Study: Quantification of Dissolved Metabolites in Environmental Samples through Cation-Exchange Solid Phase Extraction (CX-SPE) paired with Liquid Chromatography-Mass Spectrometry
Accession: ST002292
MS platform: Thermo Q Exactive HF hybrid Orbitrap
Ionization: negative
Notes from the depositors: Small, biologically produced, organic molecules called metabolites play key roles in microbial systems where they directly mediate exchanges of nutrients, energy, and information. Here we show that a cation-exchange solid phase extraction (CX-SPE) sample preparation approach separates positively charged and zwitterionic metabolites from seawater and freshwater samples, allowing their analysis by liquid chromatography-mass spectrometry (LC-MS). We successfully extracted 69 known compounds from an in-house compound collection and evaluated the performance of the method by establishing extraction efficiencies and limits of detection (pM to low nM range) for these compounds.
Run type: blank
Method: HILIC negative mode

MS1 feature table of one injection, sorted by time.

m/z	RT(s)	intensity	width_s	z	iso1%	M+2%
199.074	157	8.4e4	21	-	-	-
243.100	157	7.5e4	16	-	-	-
115.029	157	7.2e4	7	-	-	-
255.100	157	5.7e4	6	-	-	-
229.084	157	5.3e4	5	-	-	-
205.073	157	5.1e4	14	-	-	-
240.089	157	4.6e4	11	-	-	-
134.055	157	4.3e4	7	-	-	-
272.019	158	1.5e5	158	-	-	-
355.099	158	1.4e5	160	-	-	-
194.906	158	1.2e5	34	-	-	-
61.027	158	6.3e4	15	-	-	-
174.954	158	4.8e4	32	-	-	-
167.053	159	1.5e5	16	-	-	-
286.913	159	4.8e4	30	-	-	-
61.001	160	3.3e5	4	-	-	-
204.034	160	1.3e5	21	-	-	-
122.032	160	8.3e4	16	-	-	-
61.017	160	8.0e4	10	-	-	-
188.057	161	7.0e4	33	-	-	-
146.046	161	6.3e4	11	-	-	-
210.932	161	5.3e4	32	-	-	-
182.009	161	4.9e4	11	-	-	-
131.071	162	3.3e5	27	1	11	-
269.104	162	4.3e4	11	-	-	-
232.925	163	7.6e4	29	-	-	-
147.067	164	3.6e5	9	-	-	-
66.009	164	2.9e5	11	-	-	-
123.067	164	2.7e5	6	-	-	-
96.056	164	2.3e5	17	-	-	-
108.019	164	2.1e5	15	-	-	-
84.019	164	1.1e5	20	-	-	-
98.035	164	9.1e4	20	-	-	-
84.044	164	8.6e4	6	-	-	-
135.030	164	8.0e4	10	-	-	-
122.071	164	7.4e4	7	-	-	-
187.073	164	7.2e4	11	-	-	-
230.105	164	5.4e4	24	-	-	-
201.089	164	5.2e4	9	-	-	-
176.057	164	4.9e4	7	-	-	-
125.071	164	4.4e4	23	-	-	-
207.088	164	4.3e4	7	-	-	-
95.024	164	3.3e5	21	-	-	-
186.078	164	3.2e5	8	-	-	-
122.035	164	3.1e5	8	-	-	-
107.024	164	2.6e5	8	-	-	-
108.056	164	2.4e5	6	-	-	-
177.078	164	2.3e5	8	-	-	-
135.067	164	2.1e5	8	-	-	-
198.078	164	2.0e5	6	-	-	-
149.046	164	1.8e5	16	-	-	-
162.078	164	1.7e5	12	-	-	-
116.024	164	1.6e5	9	-	-	-
190.073	164	1.4e5	7	-	-	-
161.083	164	1.3e5	5	-	-	-
167.053	164	1.3e5	11	-	-	-
160.062	164	1.1e5	12	-	-	-
161.046	164	1.1e5	20	-	-	-
174.078	164	1.0e5	7	-	-	-
148.062	164	9.1e4	16	-	-	-
158.047	164	8.9e4	15	-	-	-
191.094	164	7.3e4	13	-	-	-
237.090	164	6.8e4	12	-	-	-
95.060	164	6.3e4	7	-	-	-
140.046	164	6.3e4	16	-	-	-
226.010	164	5.8e4	61	-	-	-
123.019	164	5.1e4	24	-	-	-
147.031	164	5.0e4	16	-	-	-
221.155	164	4.8e4	28	-	-	-
223.074	164	4.4e4	14	-	-	-
90.009	165	2.0e5	6	-	-	-
93.008	165	2.0e5	5	-	-	-
111.019	165	1.2e5	25	-	-	-
164.082	165	8.4e4	22	-	-	-
211.074	165	6.3e4	14	-	-	-
189.089	165	4.7e4	14	-	-	-
212.878	167	7.4e4	40	-	-	-
211.276	167	6.9e4	45	-	-	-
241.051	168	4.8e4	17	-	-	-
143.035	170	5.3e4	7	-	-	-
560.877	171	6.2e4	18	-	-	-
217.108	171	4.3e4	30	-	-	-
76.987	172	1.1e5	13	-	-	-
202.020	172	4.5e4	26	-	-	-
143.993	172	4.3e4	8	-	-	-
528.005	173	5.8e4	10	-	-	-
140.965	174	2.9e5	9	-	-	-
223.798	174	2.4e5	6	-	-	-
136.862	174	2.0e5	24	-	-	-
216.830	174	1.8e5	7	-	-	-
221.801	174	1.8e5	6	-	-	-
348.870	174	1.4e5	15	-	-	-
127.896	174	1.3e5	12	-	-	-
225.796	174	1.3e5	6	-	-	-
140.962	174	9.2e4	10	-	-	-
81.952	174	8.8e4	12	-	-	-
303.766	174	8.7e4	6	-	-	-
61.027	174	8.6e4	19	-	-	-
132.929	174	8.0e4	10	-	-	-
107.933	174	6.7e4	12	-	-	-
173.829	174	5.4e4	20	-	-	-
154.942	174	5.2e4	9	-	-	-
127.003	174	5.1e4	17	-	-	-
149.060	174	4.2e4	38	-	-	-
130.930	175	1.8e5	8	-	-	-
426.839	175	1.6e5	7	-	-	-
207.865	175	1.6e5	6	-	-	-
105.935	175	1.1e5	10	-	-	-
428.838	175	1.0e5	7	-	-	-
294.800	175	9.8e4	5	-	-	-
338.993	175	9.7e4	6	-	-	-
302.922	175	8.7e4	6	-	-	-
301.768	175	7.9e4	4	-	-	-
437.803	175	6.9e4	10	-	-	-
136.998	175	6.6e4	12	-	-	-
122.962	175	5.7e4	8	-	-	-
224.944	175	4.7e4	9	-	-	-
146.055	175	4.2e4	7	-	-	-
173.927	176	1.7e5	12	-	-	-
97.040	176	1.4e5	7	-	-	-
115.932	176	8.6e4	8	-	-	-
175.923	176	7.0e4	10	-	-	-
169.834	177	3.6e5	19	-	-	-
61.996	177	3.4e5	7	-	-	-
171.831	177	2.1e5	18	-	-	-
346.873	177	1.9e5	15	-	-	-
194.973	177	7.1e4	6	-	-	-
211.074	177	5.2e4	9	-	-	-
93.028	177	4.3e4	10	-	-	-
527.983	177	4.3e4	9	-	-	-
167.836	177	3.4e5	18	-	-	-
167.053	177	1.4e5	27	-	-	-
147.019	177	4.9e4	19	-	-	-
178.054	177	4.6e4	37	-	-	-
243.008	177	4.6e4	17	-	-	-
199.995	177	4.4e4	6	-	-	-
201.023	178	1.5e5	16	-	-	-
379.138	179	4.1e4	38	-	-	-
96.044	181	6.0e4	38	-	-	-
146.965	181	5.6e4	7	-	-	-
157.991	181	5.0e4	13	-	-	-
215.010	181	4.5e4	19	-	-	-
82.960	182	4.7e4	32	-	-	-
265.158	182	4.6e4	35	-	-	-
169.053	184	8.6e4	38	-	-	-
205.018	184	4.7e4	17	-	-	-
61.996	185	3.2e5	11	-	-	-
215.002	185	7.3e4	9	-	-	-
198.041	185	6.5e4	16	-	-	-
227.031	185	5.7e4	8	-	-	-
61.027	185	5.5e4	12	-	-	-
185.154	185	4.2e4	58	-	-	-
182.997	186	1.2e5	15	-	-	-
235.954	186	5.4e4	9	-	-	-
88.003	188	8.6e4	12	-	-	-
66.009	189	2.4e5	7	-	-	-
108.019	189	1.7e5	6	-	-	-
69.008	189	1.1e5	14	-	-	-
179.057	189	4.8e4	19	-	-	-
151.051	189	4.3e4	23	-	-	-
122.035	190	2.6e5	6	-	-	-
138.066	190	2.3e5	6	-	-	-
123.067	190	2.1e5	6	-	-	-
134.072	190	1.9e5	7	-	-	-
149.046	190	1.6e5	18	-	-	-
125.899	190	1.4e5	29	-	-	-
161.083	190	1.4e5	9	-	-	-
174.078	190	1.3e5	9	-	-	-
104.024	190	1.2e5	10	-	-	-
199.074	190	9.2e4	24	-	-	-
128.054	190	8.9e4	14	-	-	-
135.030	190	8.4e4	5	-	-	-
110.071	190	8.4e4	26	-	-	-
152.046	190	8.1e4	8	-	-	-
130.057	190	6.2e4	13	-	-	-
176.057	190	6.2e4	23	-	-	-
187.073	190	5.8e4	7	-	-	-
230.105	190	5.0e4	15	-	-	-
137.046	190	4.9e4	8	-	-	-
101.035	190	4.6e4	10	-	-	-
269.103	190	4.3e4	6	-	-	-
115.050	190	4.3e4	24	-	-	-
115.076	191	2.6e5	47	-	-	-
229.018	191	1.0e5	21	-	-	-
191.094	191	9.9e4	22	-	-	-
161.046	191	9.7e4	10	-	-	-
94.040	191	6.4e4	9	-	-	-
227.192	191	6.1e4	15	-	-	-
241.218	191	5.3e4	39	-	-	-
191.057	191	5.1e4	25	-	-	-
326.188	191	5.1e4	119	-	-	-
150.030	191	4.6e4	34	-	-	-
126.904	191	4.6e4	28	-	-	-
176.094	191	4.3e4	28	-	-	-
108.995	191	4.2e4	36	-	-	-
184.000	191	4.2e4	12	-	-	-
229.145	191	7.9e4	31	-	-	-
100.960	191	5.1e4	88	-	-	-
213.023	193	2.1e5	18	-	-	-
128.009	193	1.9e5	9	-	-	-
126.952	193	1.2e5	8	-	-	-
114.068	193	8.7e4	36	-	-	-
196.910	193	6.9e4	12	-	-	-
151.006	193	6.3e4	20	-	-	-
200.173	193	5.6e4	28	-	-	-
167.034	193	5.1e4	21	-	-	-
131.043	193	4.3e4	17	-	-	-
111.055	194	2.6e5	4	-	-	-
139.051	194	7.4e4	16	-	-	-
61.027	195	7.3e4	27	-	-	-
155.946	195	4.3e4	28	-	-	-
165.030	196	5.2e4	30	-	-	-
230.043	197	1.0e5	18	-	-	-
209.009	197	5.4e4	26	-	-	-
157.012	197	4.4e4	20	-	-	-
154.050	198	4.9e4	22	-	-	-
108.019	200	1.3e5	7	-	-	-
148.070	200	1.1e5	21	-	-	-
226.018	200	6.9e4	32	-	-	-
212.020	201	1.2e5	9	-	-	-
152.046	201	6.0e4	5	-	-	-
115.998	201	5.3e4	9	-	-	-
242.105	201	4.3e4	7	-	-	-
167.053	202	1.2e5	5	-	-	-
93.045	202	8.9e4	39	-	-	-
136.040	202	8.5e4	13	-	-	-
215.093	202	5.4e4	54	-	-	-
227.188	202	5.2e4	20	-	-	-
99.044	202	4.6e4	31	-	-	-
134.009	203	5.2e4	12	-	-	-
189.089	203	4.3e4	10	-	-	-
197.083	203	4.3e4	9	-	-	-
61.004	204	7.2e4	20	-	-	-
181.014	204	5.0e4	7	-	-	-
154.081	205	7.1e4	18	-	-	-
112.070	205	6.8e4	19	-	-	-
188.990	206	8.4e4	20	-	-	-
230.105	206	4.5e4	9	-	-	-
172.097	206	4.4e4	40	-	-	-
167.053	206	1.4e5	53	-	-	-
255.100	206	6.4e4	22	-	-	-
237.090	206	6.0e4	31	-	-	-
215.105	206	4.7e4	10	-	-	-
199.062	206	4.5e4	16	-	-	-
160.991	207	1.1e5	10	-	-	-
88.039	207	8.8e4	11	-	-	-
214.018	207	8.2e4	17	-	-	-
166.957	207	6.0e4	64	-	-	-
183.992	208	6.9e4	10	-	-	-
185.082	209	1.4e5	26	-	-	-
158.035	209	5.1e4	20	-	-	-
257.240	210	4.7e4	48	-	-	-
127.039	212	1.8e5	37	-	-	-
61.017	212	1.1e5	5	-	-	-
128.941	213	1.3e5	6	-	-	-
83.049	213	6.1e4	16	-	-	-
123.067	214	2.9e5	4	-	-	-
162.067	214	2.4e5	13	-	-	-
162.078	214	2.1e5	12	-	-	-
108.019	214	1.9e5	13	-	-	-
121.040	214	1.9e5	13	-	-	-
190.073	214	1.7e5	12	-	-	-
202.073	214	1.5e5	5	-	-	-
119.061	214	1.5e5	13	-	-	-
104.024	214	1.4e5	4	-	-	-
210.078	214	1.3e5	5	-	-	-
108.039	214	1.1e5	6	-	-	-
98.035	214	1.0e5	4	-	-	-
158.072	214	9.0e4	30	-	-	-
146.054	214	7.5e4	31	-	-	-
149.083	214	7.1e4	13	-	-	-
117.019	214	6.5e4	11	-	-	-
227.105	214	6.2e4	19	-	-	-
172.070	214	6.1e4	25	-	-	-
241.085	214	5.1e4	31	-	-	-
146.072	215	2.1e5	13	-	-	-
142.014	215	1.4e5	12	-	-	-
160.062	215	1.1e5	5	-	-	-
119.024	215	1.1e5	13	-	-	-
146.035	215	8.4e4	5	-	-	-
93.020	215	5.1e4	5	-	-	-
163.007	216	6.6e4	20	-	-	-
109.941	216	5.7e4	20	-	-	-
227.184	216	5.5e4	19	-	-	-
61.036	217	8.0e4	65	-	-	-
189.030	217	5.2e4	8	-	-	-
196.016	217	4.1e4	17	-	-	-
169.069	218	3.3e5	19	-	-	-
141.074	218	8.1e4	13	-	-	-
122.024	219	5.4e4	25	-	-	-
177.092	219	4.6e4	14	-	-	-
122.035	220	3.3e5	9	-	-	-
108.056	220	2.4e5	12	-	-	-
173.083	220	2.3e5	13	-	-	-
65.997	220	2.1e5	9	-	-	-
97.040	220	1.6e5	13	-	-	-
165.078	220	1.0e5	14	-	-	-
113.035	220	9.4e4	57	-	-	-
127.050	220	8.2e4	9	-	-	-
243.100	220	7.7e4	31	-	-	-
228.089	220	7.6e4	25	-	-	-
94.040	220	7.4e4	19	-	-	-
246.008	220	7.2e4	10	-	-	-
138.030	220	7.2e4	57	-	-	-
120.019	220	6.7e4	13	-	-	-
84.027	220	6.6e4	7	-	-	-
61.027	220	6.3e4	28	-	-	-
112.039	220	6.0e4	26	-	-	-
187.073	220	5.5e4	23	-	-	-
94.004	220	5.4e4	36	-	-	-
147.056	220	5.0e4	9	-	-	-
183.067	220	1.1e5	7	-	-	-
92.032	220	6.9e4	7	-	-	-
87.019	220	6.8e4	20	-	-	-
233.155	220	6.8e4	25	-	-	-
269.104	220	5.5e4	12	-	-	-
137.071	220	5.4e4	10	-	-	-
179.057	220	5.3e4	23	-	-	-
229.018	220	5.1e4	6	-	-	-
132.020	220	4.4e4	14	-	-	-
154.014	221	1.0e5	10	-	-	-
139.998	221	5.4e4	7	-	-	-
99.044	221	5.4e4	9	-	-	-
171.041	221	5.3e4	6	-	-	-
217.505	221	4.5e4	7	-	-	-
78.966	222	1.8e5	112	-	-	-
242.013	222	1.6e5	9	-	-	-
215.002	222	1.5e5	10	-	-	-
141.001	222	1.4e5	14	-	-	-
230.013	222	1.2e5	8	-	-	-
221.082	222	1.1e5	10	-	-	-
189.981	222	7.9e4	8	-	-	-
174.513	222	7.7e4	18	-	-	-
312.012	222	6.8e4	146	-	-	-
127.076	222	6.4e4	7	-	-	-
255.101	222	4.8e4	14	-	-	-
249.077	222	4.8e4	7	-	-	-
212.020	223	7.4e4	7	-	-	-
111.008	223	5.2e4	21	-	-	-
154.062	223	4.8e4	23	-	-	-
225.981	224	2.2e5	6	-	-	-
155.071	224	1.6e5	6	-	-	-
202.978	225	1.1e5	12	-	-	-
212.132	225	7.1e4	18	-	-	-
205.042	225	6.7e4	22	-	-	-
182.046	225	5.4e4	8	-	-	-
201.023	226	3.4e5	9	-	-	-
199.062	226	6.6e4	22	-	-	-
204.976	226	4.9e4	7	-	-	-
227.057	226	4.2e4	37	-	-	-
144.056	227	2.4e5	5	-	-	-
172.062	227	2.3e5	5	-	-	-
189.078	227	2.0e5	5	-	-	-
61.116	227	1.5e5	20	-	-	-
155.988	227	1.0e5	5	-	-	-
151.062	227	8.2e4	8	-	-	-
117.019	227	6.1e4	13	-	-	-
170.046	227	5.5e4	16	-	-	-
230.105	227	4.7e4	21	-	-	-
159.030	227	4.3e4	5	-	-	-
110.035	228	3.6e5	8	-	-	-
150.067	228	3.4e5	5	-	-	-
90.009	228	3.2e5	12	-	-	-
66.009	228	3.1e5	20	-	-	-
122.035	228	2.8e5	9	-	-	-
173.013	228	2.6e5	9	2	24	-
96.056	228	2.3e5	8	-	-	-
177.078	228	2.2e5	5	-	-	-
175.062	228	2.2e5	5	-	-	-
93.008	228	2.1e5	8	-	-	-
116.024	228	1.9e5	4	-	-	-
89.013	228	1.8e5	4	-	-	-
103.039	228	1.3e5	22	-	-	-
201.077	228	1.2e5	8	-	-	-
84.019	228	9.1e4	5	-	-	-
110.043	228	8.4e4	52	-	-	-
137.046	228	6.4e4	28	-	-	-
146.046	228	5.5e4	31	-	-	-
193.073	228	4.2e4	37	-	-	-
207.066	229	2.2e5	5	-	-	-
347.035	229	1.1e5	9	-	-	-
157.086	229	9.0e4	7	-	-	-
178.050	229	7.0e4	35	-	-	-
121.954	229	6.9e4	7	-	-	-
162.960	229	5.4e4	41	-	-	-
95.951	229	5.4e4	6	-	-	-
93.972	229	5.2e4	30	-	-	-
157.012	229	4.3e4	17	-	-	-
151.027	230	4.8e4	6	-	-	-
144.975	231	7.6e4	23	-	-	-
188.939	231	6.6e4	66	-	-	-
108.045	231	5.2e4	39	-	-	-
141.961	231	4.7e4	8	-	-	-
108.019	232	1.8e5	13	-	-	-
225.052	232	1.6e5	7	-	-	-
109.051	232	1.1e5	12	-	-	-
76.987	232	1.0e5	29	-	-	-
153.030	232	7.5e4	9	-	-	-
322.040	232	6.3e4	6	-	-	-
94.997	232	4.2e4	24	-	-	-
